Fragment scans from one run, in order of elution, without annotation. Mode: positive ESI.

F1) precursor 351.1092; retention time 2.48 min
n,m/z,rel. int.
1,123.0039,97
2,135.9542,101
3,137.0708,130
4,171.1741,131
5,192.1366,111
6,210.1850,510
7,211.1874,192
8,236.9858,999
9,238.0153,736
10,249.1451,136
11,251.0591,86
12,263.0677,113
13,268.9697,990
14,291.3220,375
15,293.1018,282
16,309.1404,92
17,332.6698,315
18,333.3866,308

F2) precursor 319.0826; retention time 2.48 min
n,m/z,rel. int.
1,91.9458,53
2,101.0605,68
3,113.0899,51
4,141.0155,59
5,149.0368,68
6,161.1071,50
7,172.8503,55
8,190.1858,63
9,208.7738,63
10,223.0824,100
11,241.0864,77
12,259.0132,79
13,259.0566,97
14,280.9962,999
15,283.1140,118
16,285.2596,50
17,287.1227,223
18,309.1585,72

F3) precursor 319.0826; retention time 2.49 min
n,m/z,rel. int.
1,136.0674,245
2,137.0812,607
3,223.2289,339
4,231.1815,176
5,237.0799,285
6,241.0776,999
7,244.0482,151
8,258.0825,140
9,259.1052,666
10,261.2454,180
11,273.1326,232
12,274.2823,150
13,281.0414,395
14,283.1956,604
15,287.2155,712
16,297.9619,190
17,301.2220,656
18,302.2050,296

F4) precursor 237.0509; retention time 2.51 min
n,m/z,rel. int.
1,105.1022,22
2,118.9639,170
3,123.0584,46
4,125.1466,23
5,131.0936,34
6,155.1226,24
7,161.1590,36
8,163.1179,227
9,173.0404,26
10,177.1766,33
11,179.0870,101
12,192.1682,30
13,195.1676,23
14,201.1300,30
15,205.0856,999
16,219.2250,407

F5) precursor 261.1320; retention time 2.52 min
n,m/z,rel. int.
1,114.1389,11
2,165.1246,33
3,183.0484,862
4,183.9248,10
5,225.0643,93
6,229.0046,999
7,243.1978,33

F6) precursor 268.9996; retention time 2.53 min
n,m/z,rel. int.
1,104.9926,999
2,186.9963,151
3,193.1319,142
4,194.1357,16

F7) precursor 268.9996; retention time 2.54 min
n,m/z,rel. int.
1,105.0556,27
2,186.9877,999
3,193.1411,27
4,251.0662,16

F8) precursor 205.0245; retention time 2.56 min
n,m/z,rel. int.
1,88.0192,36
2,96.9800,192
3,101.1259,44
4,109.1297,60
5,115.0434,28
6,118.1324,78
7,130.1291,61
8,133.1413,41
9,147.1301,94
10,149.1915,237
11,161.1856,76
12,167.1107,504
13,168.1332,47
14,172.1490,512
15,173.0762,616
16,174.0130,34
17,177.1546,166
18,188.1007,999

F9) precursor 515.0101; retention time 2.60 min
n,m/z,rel. int.
1,104.9927,331
2,186.9963,999
3,268.9999,519

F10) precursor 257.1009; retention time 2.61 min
n,m/z,rel. int.
1,111.0646,118
2,125.0740,56
3,137.9876,78
4,139.0066,65
5,155.0126,574
6,159.0889,999
7,171.0722,62
8,174.9938,414
9,181.1446,71
10,197.1339,269
11,199.1664,66
12,211.1964,79
13,213.1443,80
14,214.1688,52
15,215.1911,50
16,225.1660,114
17,239.0788,240
18,240.1714,118

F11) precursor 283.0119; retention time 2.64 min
n,m/z,rel. int.
1,89.0925,93
2,133.0680,122
3,135.0414,6
4,150.0254,10
5,163.0996,11
6,177.0890,166
7,195.1819,40
8,200.9931,13
9,208.1304,10
10,209.0813,8
11,221.2407,12
12,223.1700,27
13,237.2582,7
14,239.1507,30
15,264.2296,6
16,265.2236,54
17,266.2651,14
18,283.0155,999

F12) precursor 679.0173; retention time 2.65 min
n,m/z,rel. int.
1,104.9925,115
2,186.9962,492
3,268.9997,999
4,351.0034,15

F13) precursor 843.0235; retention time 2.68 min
n,m/z,rel. int.
1,515.0008,152
2,596.9791,47
3,678.1450,91
4,679.0303,999
5,759.6650,15
6,761.0307,392

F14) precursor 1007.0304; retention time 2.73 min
n,m/z,rel. int.
1,679.0518,67
2,761.0143,43
3,841.3494,12
4,842.5161,190
5,843.1434,999
6,923.8507,20
7,925.0759,258

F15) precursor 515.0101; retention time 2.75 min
n,m/z,rel. int.
1,104.9926,352
2,186.9962,999
3,268.9997,507

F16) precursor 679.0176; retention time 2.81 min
n,m/z,rel. int.
1,104.9925,110
2,128.9540,21
3,186.9962,476
4,268.9996,999
5,351.0046,13

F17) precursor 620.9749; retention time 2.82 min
n,m/z,rel. int.
1,293.0506,21
2,375.0345,28
3,456.9671,349
4,537.9990,52
5,538.9630,999
6,561.3212,22
7,580.1732,13
8,603.3484,21

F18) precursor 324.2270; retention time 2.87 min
n,m/z,rel. int.
1,249.2094,999
2,249.8265,36
3,306.2722,18

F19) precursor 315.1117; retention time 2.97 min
n,m/z,rel. int.
1,133.1316,93
2,165.1800,91
3,183.1541,68
4,187.1652,94
5,209.1571,135
6,217.1871,125
7,226.2437,110
8,227.1941,66
9,244.2818,66
10,251.1359,69
11,255.2787,361
12,269.1643,253
13,273.3161,116
14,279.1931,154
15,283.1873,235
16,287.2491,101
17,297.1676,999
18,298.2306,209

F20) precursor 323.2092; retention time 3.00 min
n,m/z,rel. int.
1,123.1255,75
2,137.1265,55
3,175.1851,50
4,193.1521,70
5,209.0344,130
6,223.1592,50
7,235.1082,97
8,249.1499,72
9,263.1627,302
10,265.2100,160
11,277.2449,161
12,279.1365,62
13,281.1756,74
14,287.1775,82
15,291.2055,146
16,295.2341,59
17,305.1828,999
18,306.1923,60

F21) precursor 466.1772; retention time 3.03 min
n,m/z,rel. int.
1,162.1765,10
2,337.0254,203
3,393.0883,999
4,449.1506,101

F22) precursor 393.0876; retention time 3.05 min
n,m/z,rel. int.
1,337.0332,999
2,375.2459,36

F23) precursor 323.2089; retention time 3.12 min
n,m/z,rel. int.
1,99.9227,340
2,106.1131,330
3,113.0574,369
4,123.0797,392
5,179.1087,434
6,188.7843,297
7,209.0794,999
8,235.1281,372
9,248.2529,393
10,263.1265,917
11,290.1260,410
12,291.1244,436
13,305.2119,409

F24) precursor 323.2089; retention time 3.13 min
n,m/z,rel. int.
1,123.0947,103
2,179.1194,91
3,193.1857,71
4,205.0839,83
5,207.1774,67
6,209.1352,64
7,227.1127,72
8,235.1110,114
9,251.2113,67
10,253.1566,104
11,263.1078,226
12,265.1985,191
13,277.2368,109
14,287.2023,179
15,291.1290,235
16,295.0995,88
17,305.1684,999
18,306.1652,68

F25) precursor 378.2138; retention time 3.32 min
n,m/z,rel. int.
1,97.1005,72
2,99.0864,152
3,113.1257,81
4,115.1429,80
5,123.1195,93
6,141.1113,69
7,157.0462,63
8,301.0846,211
9,317.2836,57
10,318.2780,133
11,333.3279,80
12,336.2822,65
13,342.2185,73
14,343.1747,164
15,346.4113,179
16,360.1796,535
17,361.1566,436
18,378.2188,999

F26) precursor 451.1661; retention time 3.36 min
n,m/z,rel. int.
1,331.1463,29
2,339.0582,18
3,363.0520,16
4,377.2042,30
5,387.2101,532
6,391.2098,30
7,393.2295,19
8,395.0863,999
9,405.2360,10
10,415.3101,15
11,419.2717,12
12,433.1569,493
13,434.1523,22

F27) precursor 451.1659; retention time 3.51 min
n,m/z,rel. int.
1,331.1478,44
2,339.1441,14
3,363.0087,10
4,377.0102,25
5,387.1470,556
6,387.7533,13
7,391.2220,33
8,393.1984,17
9,395.0781,999
10,407.1647,11
11,419.1595,13
12,433.1418,518
13,434.2124,12

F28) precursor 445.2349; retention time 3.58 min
n,m/z,rel. int.
1,253.2433,25
2,255.1408,16
3,271.1929,34
4,313.1546,43
5,315.2459,20
6,357.2698,20
7,371.1910,26
8,383.1494,21
9,385.1409,46
10,387.1888,21
11,399.2825,16
12,409.2571,34
13,410.2666,19
14,426.7067,43
15,427.3349,314
16,428.3093,999
17,429.1007,128
18,445.2289,260

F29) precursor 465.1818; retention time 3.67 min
n,m/z,rel. int.
1,331.1237,40
2,369.2386,11
3,377.0359,26
4,387.1869,643
5,408.3419,40
6,409.1356,519
7,433.1416,999
8,433.7791,28
9,447.2581,28

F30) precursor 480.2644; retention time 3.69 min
n,m/z,rel. int.
1,114.9781,52
2,117.1260,59
3,142.1765,48
4,152.0252,55
5,179.0476,174
6,180.0424,185
7,181.0270,157
8,195.0425,201
9,283.1128,88
10,313.1242,180
11,369.1846,497
12,401.2136,65
13,407.1033,411
14,415.6936,51
15,424.1306,576
16,432.0082,61
17,463.1664,999

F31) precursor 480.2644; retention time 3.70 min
n,m/z,rel. int.
1,393.1449,22
2,400.3089,338
3,401.1653,29
4,406.3135,22
5,408.6620,38
6,419.4305,25
7,420.2242,38
8,421.2271,59
9,422.3416,27
10,424.1502,168
11,425.1103,92
12,445.3022,34
13,448.2516,28
14,461.4768,36
15,462.5042,267
16,463.1946,999
17,464.1620,71
18,471.8769,188

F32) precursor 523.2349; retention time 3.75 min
n,m/z,rel. int.
1,249.2607,34
2,349.2172,41
3,365.1681,69
4,407.2468,37
5,423.3377,47
6,425.1241,38
7,435.1552,73
8,463.2256,357
9,465.1227,999
10,467.1842,38
11,477.3713,43
12,479.2239,39
13,481.2008,32
14,491.3513,49
15,504.5337,107
16,505.2456,331
17,506.1872,464
18,514.3356,40

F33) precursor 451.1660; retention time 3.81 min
n,m/z,rel. int.
1,331.1924,34
2,339.1283,15
3,363.1936,12
4,377.0959,22
5,387.2067,544
6,391.3000,14
7,393.3170,12
8,395.0857,999
9,395.9111,10
10,407.2494,11
11,433.1811,476
12,434.3268,34

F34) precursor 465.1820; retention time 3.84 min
n,m/z,rel. int.
1,331.1516,37
2,369.3201,12
3,377.1319,27
4,387.2297,666
5,387.9124,16
6,408.4137,50
7,409.1510,358
8,433.1718,999
9,433.8045,36
10,447.2656,11

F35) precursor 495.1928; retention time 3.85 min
n,m/z,rel. int.
1,195.0709,17
2,313.1081,14
3,369.1797,122
4,439.1114,999
5,439.9944,16
6,477.3386,13

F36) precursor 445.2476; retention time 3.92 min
n,m/z,rel. int.
1,313.2348,10
2,316.2974,13
3,385.1541,16
4,387.1238,10
5,409.2694,17
6,413.4435,11
7,426.7147,52
8,427.3558,658
9,428.3257,999
10,429.0562,69

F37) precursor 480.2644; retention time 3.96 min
n,m/z,rel. int.
1,95.8998,27
2,133.0872,55
3,149.1648,32
4,159.8078,28
5,179.0476,96
6,180.0421,123
7,181.0266,44
8,195.0428,197
9,286.9467,32
10,313.1194,63
11,324.2400,31
12,349.7913,33
13,369.1838,347
14,407.1037,485
15,424.1306,654
16,427.8437,32
17,463.1665,999

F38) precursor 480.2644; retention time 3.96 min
n,m/z,rel. int.
1,369.1768,13
2,400.2790,269
3,407.2280,15
4,408.7743,22
5,420.2741,12
6,421.0428,10
7,424.0348,182
8,425.1209,33
9,445.2395,17
10,462.3168,67
11,463.1646,999
12,464.1624,57
13,471.7702,152
14,472.4140,37
15,474.3192,11

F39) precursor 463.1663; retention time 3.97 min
n,m/z,rel. int.
1,147.1176,11
2,275.0094,120
3,351.0410,175
4,407.1041,999
5,463.1711,731

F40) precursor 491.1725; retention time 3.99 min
n,m/z,rel. int.
1,393.0959,163
2,435.1170,287
3,449.1170,999
4,449.7704,20
5,473.3092,66
6,474.2415,32

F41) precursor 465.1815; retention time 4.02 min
n,m/z,rel. int.
1,331.1682,46
2,377.1129,25
3,387.2036,653
4,387.9977,17
5,408.2716,38
6,409.1643,435
7,433.1627,999
8,433.7823,35

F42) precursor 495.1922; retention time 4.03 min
n,m/z,rel. int.
1,195.0460,18
2,313.1429,13
3,369.2234,112
4,439.1407,999

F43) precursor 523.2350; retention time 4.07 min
n,m/z,rel. int.
1,349.2696,16
2,401.3559,18
3,409.1402,18
4,435.3265,20
5,438.2239,16
6,449.2557,25
7,461.5516,18
8,463.1924,128
9,465.1950,999
10,467.1876,30
11,479.4076,21
12,487.2528,27
13,488.1431,18
14,491.4588,27
15,501.1768,15
16,505.4999,109
17,506.2318,295
18,517.2829,43

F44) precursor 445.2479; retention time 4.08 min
n,m/z,rel. int.
1,239.2038,22
2,251.2375,27
3,255.2520,30
4,271.2565,32
5,285.3079,28
6,295.2186,39
7,313.2617,44
8,320.3020,41
9,357.4064,29
10,371.3102,28
11,385.1932,104
12,387.2410,42
13,410.2781,24
14,414.2722,32
15,427.2696,700
16,428.2572,999
17,429.0389,154
18,445.2465,225

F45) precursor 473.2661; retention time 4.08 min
n,m/z,rel. int.
1,255.2169,15
2,335.3938,33
3,359.3354,15
4,385.2003,24
5,409.3733,52
6,413.0846,15
7,415.3075,14
8,420.0616,19
9,425.4347,199
10,427.4610,14
11,438.3921,22
12,441.3241,23
13,443.2263,18
14,454.2867,17
15,455.2775,107
16,456.3279,37
17,467.4631,999
18,468.2384,33

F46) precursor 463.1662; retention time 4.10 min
n,m/z,rel. int.
1,275.0091,109
2,351.0407,171
3,407.1037,999
4,463.1666,346

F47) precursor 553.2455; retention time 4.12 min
n,m/z,rel. int.
1,319.2939,15
2,365.3185,16
3,383.3204,14
4,423.1682,47
5,465.2669,56
6,466.2442,27
7,479.3006,15
8,493.2957,70
9,495.2265,999
10,495.8892,48
11,507.3040,18
12,517.2457,31
13,534.5431,32
14,535.3073,99
15,536.2423,14
16,544.4325,32
17,545.1578,43
18,547.8139,17

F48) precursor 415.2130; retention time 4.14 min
n,m/z,rel. int.
1,97.0717,14
2,109.0913,17
3,117.1530,15
4,119.0409,999
5,127.0131,66
6,133.0490,58
7,145.0356,12
8,151.1474,15
9,247.2011,24
10,257.1852,16
11,259.1697,12
12,277.0600,53
13,279.1200,31
14,283.2113,16
15,295.0702,235
16,359.2167,13
17,397.2536,78
18,398.2404,24

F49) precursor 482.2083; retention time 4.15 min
n,m/z,rel. int.
1,296.9557,16
2,309.0589,17
3,421.1322,16
4,422.1174,21
5,423.1716,28
6,424.1553,26
7,425.0553,39
8,425.9672,29
9,434.4397,16
10,439.9721,116
11,440.8553,23
12,447.1093,30
13,452.4235,15
14,463.3636,41
15,464.2365,139
16,465.1566,999
17,465.8193,19
18,473.0661,51

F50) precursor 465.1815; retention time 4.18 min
n,m/z,rel. int.
1,331.1549,44
2,377.1068,27
3,387.2369,672
4,408.1934,31
5,409.1523,491
6,433.1685,999
7,433.9138,26

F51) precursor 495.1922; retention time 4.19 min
n,m/z,rel. int.
1,195.0736,20
2,313.1282,14
3,369.2039,126
4,439.1381,999
5,440.1672,11

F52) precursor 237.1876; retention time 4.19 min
n,m/z,rel. int.
1,236.1860,125
2,236.2218,287
3,237.0710,326
4,237.1295,73
5,237.1877,999

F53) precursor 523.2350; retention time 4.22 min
n,m/z,rel. int.
1,206.9826,21
2,279.1950,16
3,321.1094,24
4,335.2136,17
5,349.2309,21
6,355.1834,16
7,435.3615,45
8,443.3638,22
9,445.1438,37
10,463.2508,169
11,465.1758,999
12,475.3503,27
13,479.2554,17
14,487.3058,28
15,488.2467,17
16,504.1591,46
17,505.3313,114
18,516.8865,58

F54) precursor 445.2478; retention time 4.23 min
n,m/z,rel. int.
1,237.2052,99
2,307.3539,108
3,313.2509,96
4,357.1849,230
5,358.7507,105
6,369.2475,111
7,371.2474,87
8,385.1880,202
9,387.1728,303
10,399.1983,139
11,408.9587,347
12,410.0988,145
13,412.3082,107
14,417.3848,92
15,426.4409,161
16,427.2997,999
17,428.2317,597
18,429.1041,334

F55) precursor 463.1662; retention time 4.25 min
n,m/z,rel. int.
1,275.0094,95
2,351.0411,178
3,407.1041,999
4,463.1670,301

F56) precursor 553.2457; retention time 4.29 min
n,m/z,rel. int.
1,395.2871,13
2,423.0608,11
3,465.2131,59
4,466.1609,34
5,477.2888,11
6,479.4048,14
7,481.9455,15
8,493.3248,30
9,495.2182,999
10,496.0937,13
11,505.7126,14
12,534.2349,16
13,535.2542,63
14,536.0330,20
15,544.1199,12
16,544.9686,38
17,547.0950,12
18,547.8184,15

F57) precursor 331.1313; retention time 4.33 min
n,m/z,rel. int.
1,83.0484,118
2,101.0993,44
3,175.0064,679
4,181.0535,78
5,227.0349,93
6,231.0664,449
7,245.0464,12
8,271.2100,21
9,275.0495,999
10,285.2445,14
11,287.0803,11
12,289.2607,17
13,295.1373,19
14,301.0612,20
15,303.2632,15
16,313.2197,121

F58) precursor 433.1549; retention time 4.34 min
n,m/z,rel. int.
1,147.0291,24
2,321.0399,202
3,347.0867,54
4,377.0760,999
5,377.7091,31
6,387.2406,31
7,388.1839,38
8,396.3385,25
9,397.3242,11
10,403.1316,11
11,414.3419,30
12,415.2885,17

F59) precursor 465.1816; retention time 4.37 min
n,m/z,rel. int.
1,331.1923,42
2,369.2145,13
3,377.1347,25
4,387.2075,637
5,387.8548,17
6,407.1796,10
7,408.2130,46
8,409.1716,296
9,433.1681,999
10,433.8806,32

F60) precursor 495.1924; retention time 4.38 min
n,m/z,rel. int.
1,195.0345,19
2,313.1882,12
3,369.2209,113
4,383.1147,11
5,439.1416,999
6,439.8264,31

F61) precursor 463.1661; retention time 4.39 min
n,m/z,rel. int.
1,275.0094,89
2,351.0409,169
3,407.1040,999
4,463.1670,255

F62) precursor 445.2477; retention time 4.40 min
n,m/z,rel. int.
1,165.1714,82
2,251.1046,113
3,367.2628,106
4,371.2586,166
5,374.4161,84
6,385.2097,214
7,389.1678,135
8,391.4383,79
9,403.3420,218
10,409.2387,139
11,410.2791,93
12,426.2256,114
13,427.3474,322
14,428.2751,307
15,429.2212,242
16,435.9520,70
17,437.3399,75
18,445.2523,999

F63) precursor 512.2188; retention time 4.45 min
n,m/z,rel. int.
1,452.3723,14
2,454.1032,10
3,464.0717,14
4,466.2369,42
5,467.1933,213
6,469.3810,18
7,494.4145,110
8,495.2084,999
9,506.0631,14

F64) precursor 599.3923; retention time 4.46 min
n,m/z,rel. int.
1,159.0621,24
2,166.2055,42
3,184.1788,524
4,202.1164,27
5,216.1223,446
6,242.2309,20
7,298.1996,999
8,302.2051,206
9,385.2896,329
10,416.2325,94
11,459.3542,46
12,467.3827,261
13,499.3453,474
14,500.3899,19
15,539.0317,27
16,541.2568,17
17,581.3702,40
18,590.0308,24

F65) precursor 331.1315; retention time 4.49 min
n,m/z,rel. int.
1,83.0507,123
2,101.0712,45
3,174.9687,638
4,181.0102,65
5,227.0221,95
6,231.0549,462
7,243.0532,11
8,245.1954,14
9,271.2830,14
10,275.0198,999
11,283.1351,12
12,301.0992,18
13,303.2748,16
14,313.2137,55

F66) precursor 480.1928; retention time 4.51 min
n,m/z,rel. int.
1,179.0263,35
2,387.1501,13
3,408.6940,74
4,423.1127,98
5,424.0700,71
6,445.2921,12
7,461.2528,22
8,463.1013,999
9,471.8229,887

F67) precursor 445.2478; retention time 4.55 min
n,m/z,rel. int.
1,237.1124,158
2,238.9409,102
3,262.2767,274
4,331.2772,64
5,367.1865,210
6,369.4360,231
7,386.0059,207
8,394.6592,332
9,401.3143,686
10,427.4180,999
11,428.2566,472
12,429.2321,490

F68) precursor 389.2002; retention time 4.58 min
n,m/z,rel. int.
1,101.0600,13
2,175.0162,89
3,176.0197,72
4,177.0207,63
5,187.1128,28
6,231.0782,33
7,232.0812,38
8,233.0836,56
9,245.2182,11
10,269.9038,11
11,275.0631,11
12,276.0716,52
13,277.0739,83
14,314.7094,11
15,331.1313,33
16,332.1352,272
17,333.1373,999
18,389.2000,100

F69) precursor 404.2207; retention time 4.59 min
n,m/z,rel. int.
1,99.0367,33
2,163.1334,54
3,169.1045,35
4,227.1372,37
5,248.1060,34
6,254.2855,40
7,301.2721,34
8,305.2788,39
9,330.2385,101
10,341.3080,44
11,344.2212,41
12,348.0462,58
13,348.9611,193
14,359.2635,46
15,368.9841,198
16,386.1780,277
17,387.1661,999
18,395.8641,50

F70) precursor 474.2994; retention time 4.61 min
n,m/z,rel. int.
1,123.0658,61
2,155.1273,62
3,329.2333,53
4,387.1528,999
5,387.8193,62
6,393.0033,73
7,397.2016,189
8,411.1879,60
9,412.4019,69
10,415.1199,93
11,423.3302,69
12,438.2825,72
13,439.2315,259
14,455.3046,103
15,456.3089,301
16,457.2909,951
17,465.9669,68
18,467.8323,214

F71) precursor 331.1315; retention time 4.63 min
n,m/z,rel. int.
1,83.0795,54
2,101.1316,22
3,175.0165,330
4,181.0523,30
5,227.0294,37
6,231.0759,188
7,271.1904,9
8,275.0405,494
9,299.2393,8
10,301.0747,13
11,313.2748,28
12,331.1346,999

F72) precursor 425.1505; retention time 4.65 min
n,m/z,rel. int.
1,123.0994,74
2,181.2020,68
3,223.1558,71
4,267.1369,80
5,278.1283,999
6,325.1419,197
7,337.3464,108
8,351.1613,226
9,365.2369,287
10,367.2613,138
11,379.4423,106
12,381.2316,72
13,389.2280,150
14,393.2055,279
15,395.1468,207
16,406.4603,94
17,407.2982,840
18,408.3776,180

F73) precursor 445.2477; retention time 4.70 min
n,m/z,rel. int.
1,123.1169,150
2,205.2052,176
3,211.2125,142
4,221.1689,211
5,235.1918,167
6,255.0843,466
7,256.0911,310
8,268.0946,269
9,283.0760,237
10,329.2157,132
11,330.0362,170
12,357.3157,405
13,385.1728,999
14,387.0762,229
15,401.1215,296
16,411.0691,475
17,428.3184,811
18,429.1573,599

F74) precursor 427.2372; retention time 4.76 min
n,m/z,rel. int.
1,185.1619,188
2,255.0966,130
3,267.0199,112
4,269.1991,330
5,280.1700,175
6,295.2177,118
7,297.2139,235
8,315.2372,595
9,339.1585,213
10,353.1360,274
11,367.2350,517
12,369.3241,142
13,381.3247,167
14,391.2994,128
15,395.3189,143
16,409.2075,999
17,410.2963,373
18,418.9294,136

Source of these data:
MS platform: LTQ Velos ETD
Method: lipidomics LC-MS/MS positive mode
Run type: pooled QC
Project: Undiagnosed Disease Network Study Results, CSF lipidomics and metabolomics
